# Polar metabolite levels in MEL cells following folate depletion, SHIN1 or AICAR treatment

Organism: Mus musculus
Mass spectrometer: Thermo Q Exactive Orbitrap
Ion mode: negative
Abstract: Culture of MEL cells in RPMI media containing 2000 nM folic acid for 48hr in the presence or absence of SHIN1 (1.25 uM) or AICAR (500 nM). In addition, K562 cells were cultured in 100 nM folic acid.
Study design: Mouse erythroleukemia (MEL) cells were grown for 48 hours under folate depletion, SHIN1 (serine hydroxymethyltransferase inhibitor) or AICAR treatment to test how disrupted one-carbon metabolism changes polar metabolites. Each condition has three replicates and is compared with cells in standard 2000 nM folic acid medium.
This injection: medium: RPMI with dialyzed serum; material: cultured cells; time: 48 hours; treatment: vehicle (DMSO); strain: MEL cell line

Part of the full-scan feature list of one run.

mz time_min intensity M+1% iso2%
245.971 9.53 5.9e5 - -
114.023 9.53 4.3e5 - -
186.072 9.53 3.6e5 - -
201.999 9.53 3.2e5 - -
330.027 9.53 3.1e5 - -
581.997 9.53 3.0e5 - -
603.992 9.53 2.8e5 - -
161.045 9.53 2.8e5 - -
114.052 9.53 2.0e5 - -
113.987 9.53 1.5e5 - -
223.960 9.53 1.5e5 - -
263.981 9.53 1.4e5 - -
112.004 9.53 1.3e5 - -
356.975 9.53 1.2e5 - -
139.999 9.57 4.2e5 - -
185.936 9.57 2.7e5 - -
261.072 9.57 2.7e5 - -
186.019 9.57 2.5e5 - -
172.025 9.57 1.8e5 - -
154.012 9.57 1.8e5 - -
163.996 9.57 1.1e5 - -
91.022 9.57 8.0e4 - -
127.998 9.57 7.0e4 - -
154.062 9.57 6.9e4 - -
371.000 9.60 8.9e5 - -
144.030 9.60 3.0e5 - -
337.089 9.60 2.4e5 - -
505.058 9.60 7.5e4 - -
278.056 9.64 6.4e5 - -
332.025 9.64 2.7e5 - -
515.070 9.64 1.9e5 18 -
277.037 9.64 1.2e5 - -
344.024 9.64 8.8e4 - -
493.087 9.68 5.8e5 23 -
378.031 9.68 5.4e5 15 -
108.042 9.68 5.1e5 - -
114.056 9.68 3.2e5 - -
366.031 9.68 3.2e5 - -
243.014 9.68 3.2e5 - -
272.088 9.68 3.0e5 - -
